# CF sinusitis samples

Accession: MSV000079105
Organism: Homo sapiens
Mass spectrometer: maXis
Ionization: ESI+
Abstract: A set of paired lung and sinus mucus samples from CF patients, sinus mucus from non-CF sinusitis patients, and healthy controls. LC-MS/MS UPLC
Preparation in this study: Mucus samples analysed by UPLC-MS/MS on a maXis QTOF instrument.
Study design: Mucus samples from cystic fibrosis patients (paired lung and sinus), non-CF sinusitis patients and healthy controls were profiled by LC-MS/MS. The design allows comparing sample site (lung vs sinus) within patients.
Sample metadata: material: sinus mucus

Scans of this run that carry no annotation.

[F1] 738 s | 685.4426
strong (>30%): 226.9529 362.9286 685.4440
medium (5-30%): 129.9897 158.9634 266.9700 298.9104 311.1517 333.0144 404.9399 412.1888 430.9145 432.8749 619.5184

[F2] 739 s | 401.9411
strong (>30%): 129.9887
medium (5-30%): 132.9861 156.1376 197.9793 200.9675 226.9516 261.1200 265.9584 283.2635 283.8318 284.2846 289.2116 331.2227 335.2481

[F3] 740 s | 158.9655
strong (>30%): 103.0585 118.0611 145.0750 146.0842
medium (5-30%): 119.0722 131.0607 157.0940

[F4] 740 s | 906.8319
strong (>30%): 226.9549 362.9312 430.9159 498.9055
medium (5-30%): 129.9807 158.9687 199.1463 294.9383 432.9355 566.8897 567.9088 568.8889 662.7912 702.8541

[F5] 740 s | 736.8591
strong (>30%): 176.1583 226.9538 227.9601 242.9401 336.9337 344.9260 362.9325 430.9151 475.2761 498.9080 567.9067 598.9432 634.8832 647.1297

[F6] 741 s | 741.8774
strong (>30%): 200.9536 226.9550 265.9642 336.9356 404.9102 404.9204
medium (5-30%): 135.0089 184.0800 336.9907 362.9320 401.9411 430.9222 469.9372 509.2513

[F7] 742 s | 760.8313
strong (>30%): 158.9647 226.9551 270.9781
medium (5-30%): 160.9715 184.0732 216.9213 218.9159 227.1285 228.9678 333.1888 352.8997 420.8920 421.8817 474.9334

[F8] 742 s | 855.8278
strong (>30%): 158.9668 226.9550 359.0994 362.9250 364.9345 422.0535 430.9060 498.9059 515.8903 581.9359 585.9612 722.6478 731.8036 760.8002

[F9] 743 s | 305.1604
strong (>30%): 91.0526 212.2392 213.2329 305.1591
medium (5-30%): 151.9680 169.0805 217.1039 231.9255 289.1743 303.1575

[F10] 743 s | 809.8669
strong (>30%): 150.1294 158.9668 200.9562 226.9535 265.9644 336.9288 401.9371 430.9175 472.9270 540.9018
medium (5-30%): 151.1333 362.9270 404.9194 469.9317

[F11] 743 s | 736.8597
strong (>30%): 158.9637 216.9279 226.9540 294.9413 312.0581 356.0774 362.9326 379.9124 395.9000 430.9118 464.8172 533.8907 634.8826 734.5789

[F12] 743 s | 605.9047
strong (>30%): 200.9532 226.9554 265.9686 336.9265
medium (5-30%): 113.0225 129.9930 130.9900 197.9722 216.9426 227.9567 228.9528 312.8883 434.1719 604.4009

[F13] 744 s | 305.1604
strong (>30%): 92.0567 212.2409 213.2503 276.1559 305.1602
medium (5-30%): 121.9758 151.0054

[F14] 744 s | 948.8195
strong (>30%): 226.9538 472.9081 540.8976
medium (5-30%): 158.9594 174.9476 189.1366 336.9520 341.1442 401.9420 404.9142 430.9229 469.9273 537.9096 785.7441

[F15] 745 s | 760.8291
strong (>30%): 158.9662 184.0754 216.9259 226.9544 243.9431 265.9711 294.9343 336.9278 352.8969 401.9459 420.8887 430.9178 490.8550 758.4395

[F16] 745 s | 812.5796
strong (>30%): 150.1290 226.9555 362.9319
medium (5-30%): 151.1323 158.9633 200.9556 265.9672 270.9787 336.9322 401.9450 404.9222 406.9543 472.8998 540.8974

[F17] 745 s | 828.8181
strong (>30%): 158.9673 265.9676 336.9330 337.9390 352.9012 362.9238 420.8865 422.9185 423.8871 430.9216 488.8807 532.8704 744.8577 825.5485

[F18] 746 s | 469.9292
strong (>30%): 123.1171 129.9865 133.0044 158.9650 197.9713 200.9571 226.9504 265.9142 265.9644 293.1782 330.8860 381.2208 403.1917
medium (5-30%): 166.0971

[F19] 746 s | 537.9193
strong (>30%): 200.9541 226.9529 265.9653
medium (5-30%): 129.9908 156.9842 197.9758 226.1937 229.1064 243.9462 266.9650 336.9296 362.9413 469.2644 492.5729

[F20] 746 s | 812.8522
strong (>30%): 150.1300 226.9516 401.9364 469.9304 537.9250
medium (5-30%): 151.1331 158.9621 406.9705 498.9142 540.8921 542.9249 605.9080 610.9307 711.3132

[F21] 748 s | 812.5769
strong (>30%): 150.1299 404.9118
medium (5-30%): 129.9840 151.1347 200.9578 226.9560 227.9541 294.9345 336.9310 362.9324 378.9278 401.9370 401.9629 805.7183

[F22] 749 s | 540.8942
strong (>30%): 132.9891 135.0050 158.9650 200.9542
medium (5-30%): 140.0475 197.9754 230.9294 254.2832 270.9814 283.2891 289.1574 297.1410 492.5597 493.5623

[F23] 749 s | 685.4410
strong (>30%): 226.9535 685.4380
medium (5-30%): 150.1287 158.9648 192.9989 200.9562 265.9662 329.0567 362.9243 464.0795 511.2494 598.8264 648.8674 683.3661

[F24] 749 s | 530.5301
strong (>30%): 106.9515 129.9943 132.9852 135.0030 140.1465 158.9640 190.0546 200.9544 226.9531 312.1495 362.9309 499.7989 527.8380 530.5319

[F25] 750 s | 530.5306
strong (>30%): 120.9887 132.9861 226.9546 327.2289 528.3044 530.5263
medium (5-30%): 135.0065 144.9341 158.9667 224.9831 329.2372 496.3212 528.4966 528.6202

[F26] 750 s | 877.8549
strong (>30%): 205.2018 226.9543 243.9555 265.9668 266.9700 336.9297 362.9308 401.9359 430.9087 521.8380 537.9142 540.8942 566.8828 608.8828

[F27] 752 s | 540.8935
strong (>30%): 200.9535 270.9819 336.9302
medium (5-30%): 129.9920 132.9815 135.0079 226.9537 265.9628 266.9659 299.3234 335.9809 337.8512 382.9908 537.2806

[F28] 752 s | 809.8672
strong (>30%): 135.1059 150.1288 151.1268 226.9550 265.9677 362.9322
medium (5-30%): 200.9565 294.9502 336.9224 404.9240 430.9134 472.9153 498.9139 807.5666

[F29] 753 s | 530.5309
strong (>30%): 226.9553 530.5276
medium (5-30%): 135.0042 158.9669 200.9558 203.9636 211.0907 214.0940 219.0966 259.0274 289.1303 294.9392 329.1686 527.9706

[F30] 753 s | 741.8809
strong (>30%): 158.9641 200.9530 226.9538 265.9618 336.9282 381.2979 401.9301 420.8768
medium (5-30%): 334.9384 404.9238 406.1703 435.8863 450.2925 469.9245

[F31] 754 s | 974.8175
strong (>30%): 226.9521 362.9294 430.9201 498.9090 566.8953 634.8835
medium (5-30%): 144.1588 216.9279 478.3180 567.8773 568.9051 631.6328 702.8689 956.7507

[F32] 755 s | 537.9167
strong (>30%): 129.9867 200.9518 226.9508
medium (5-30%): 107.9665 158.9669 198.9553 266.9652 268.2951 282.3198 311.1306 370.8704 374.1776 492.5464 513.2853

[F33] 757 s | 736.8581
strong (>30%): 226.9518 294.9382 362.9223 498.9043
medium (5-30%): 158.9626 174.9322 200.9619 218.9199 233.1516 242.9525 243.9462 485.8557 670.6304 671.6125

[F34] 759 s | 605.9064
strong (>30%): 129.9845 158.9671 197.9765 200.9539 226.9514 265.9622 604.3439
medium (5-30%): 221.9676 231.9286 294.1502 441.3296 447.9433 475.4106 557.6757

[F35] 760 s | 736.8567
strong (>30%): 226.9535 362.9339 430.9188
medium (5-30%): 150.1287 158.9650 230.2505 242.9339 393.9107 431.9189 464.0838 498.9016 506.8221 530.5137 536.9761

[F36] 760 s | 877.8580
strong (>30%): 197.9740 226.9539 265.9585 353.0999 362.9232 401.9379 404.9189 430.9128 472.9034 540.9006 605.9249 837.0475
medium (5-30%): 405.9217 420.8931

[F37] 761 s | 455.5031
strong (>30%): 226.2564 254.2821 455.5041
medium (5-30%): 137.0561 202.2080 232.0559 268.3049 276.9337 282.3201 301.1373 408.4598 436.4016 436.4924 437.4874

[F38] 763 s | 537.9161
strong (>30%): 129.9900 197.9775 200.9526 226.9515 282.2774 282.3166 336.9300
medium (5-30%): 158.9649 175.0428 175.9550 227.9615 254.2895 270.3200 293.1373

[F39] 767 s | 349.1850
strong (>30%): 349.1873
medium (5-30%): 121.0676 143.0522 332.1869 347.2548

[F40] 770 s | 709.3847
strong (>30%): 92.9813 106.9494 200.9532 226.9538 234.8961 242.9209 303.1471 362.9413 405.9418 435.1760 447.9054 607.4036 650.8714 709.3831

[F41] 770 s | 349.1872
strong (>30%): 349.1852
medium (5-30%): 168.0753 184.9965 189.0873 213.0092 235.1005 251.1700 254.0198 264.2779 347.2734
weak (<5%): 216.1782 332.1760

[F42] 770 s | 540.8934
strong (>30%): 158.9657 200.9527
medium (5-30%): 135.0037 200.1671 226.9550 254.2932 265.9625 266.9583 270.9814 272.2573 282.3183 383.0454 413.2076 482.5317

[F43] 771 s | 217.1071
strong (>30%): 172.1206 187.0948 187.1193 202.1203

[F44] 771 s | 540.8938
strong (>30%): 200.9548 226.9532
medium (5-30%): 129.9889 134.0140 135.0051 150.1311 197.9732 198.9581 202.9955 235.1432 240.2674 254.2854 265.9612 498.6072

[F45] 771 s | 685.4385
strong (>30%): 226.9557 682.4138 683.4289 685.4362
medium (5-30%): 136.1118 150.1261 158.9672 265.9650 270.9388 327.0767 333.9339 336.9280 384.1554 439.1976

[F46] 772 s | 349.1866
strong (>30%): 349.1847
medium (5-30%): 175.0717 334.1412 347.2523

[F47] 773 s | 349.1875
strong (>30%): 349.1861
medium (5-30%): 123.0420 156.1401 164.9372 185.1562 192.1400 198.9975 213.0092

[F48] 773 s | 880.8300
strong (>30%): 136.1129 137.1167 226.9539 401.9395 469.9248 537.9130 540.8841 566.8806 605.9019 715.8267 816.7830
medium (5-30%): 153.9865 325.1693 648.8572

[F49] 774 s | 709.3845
strong (>30%): 226.9530 268.9394
medium (5-30%): 158.9660 159.0406 200.9562 216.9192 305.1707 336.9246 363.1480 378.9316 436.8775 447.9012 536.3169 608.4049

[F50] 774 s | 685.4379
strong (>30%): 150.1274 226.9544 362.9338 683.4215 685.4422
medium (5-30%): 147.1153 200.9584 327.0763 382.1461 466.8876 515.2396 648.8775 682.4257 682.6275

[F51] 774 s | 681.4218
strong (>30%): 90.9981 158.9641 226.9537 323.0339 325.0903 336.9337 679.4023 681.4208
medium (5-30%): 200.9585 271.9825 354.2733 374.4318 616.0325 678.4452

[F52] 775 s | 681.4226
strong (>30%): 381.1430 681.4238
medium (5-30%): 129.9875 135.0053 158.9678 200.9489 226.9532 270.9787 277.1125 303.3690 336.9315 476.1442 526.8600 655.8975

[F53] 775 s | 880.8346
strong (>30%): 184.0746 226.9516 242.9259 270.9798 312.0651 362.9258 566.9159 605.9025 608.8796 673.8837 812.8973 878.7086
medium (5-30%): 150.1287 469.9266

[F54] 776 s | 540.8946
strong (>30%): 135.0051 200.9556
medium (5-30%): 90.9781 129.9871 183.9990 202.9949 226.9566 265.9654 350.8056 472.1054 479.3197 497.3637 538.5989 538.7966

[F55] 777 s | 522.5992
strong (>30%): 522.6002
medium (5-30%): 157.0815 158.9655 230.9305 231.9308 249.9131 251.9559 269.1662 387.1657 388.1884 389.2451 498.6028 501.4019 520.5748

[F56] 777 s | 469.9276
strong (>30%): 129.9949 197.9752 198.9778 200.9530 226.9526 249.1083 265.9629 336.9221 467.3264
medium (5-30%): 158.9652 214.9772 264.8573 272.9243 308.9125

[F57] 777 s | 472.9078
strong (>30%): 129.9872 135.0027 197.9769 200.9541 226.9576 281.1424 330.8905 398.8834 426.3327
medium (5-30%): 132.9861 290.9504 339.1438 345.2403 471.3440

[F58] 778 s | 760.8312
strong (>30%): 158.9638 226.9543 294.9417 362.9269
medium (5-30%): 184.0757 197.9769 216.9222 265.9727 298.9172 336.9296 352.9061 420.8862 430.9172 552.9016

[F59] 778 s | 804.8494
strong (>30%): 226.9533 430.9172
medium (5-30%): 120.9778 158.9603 174.9322 270.9755 294.9418 362.9382 395.1757 433.9273 451.2052 555.8725 601.1907 702.8613

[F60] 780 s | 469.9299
strong (>30%): 129.9879
medium (5-30%): 116.0576 134.0163 135.0018 172.1114 180.9156 197.9757 209.0859 226.9492 265.9662 352.9709 383.1194 435.7408 467.2919
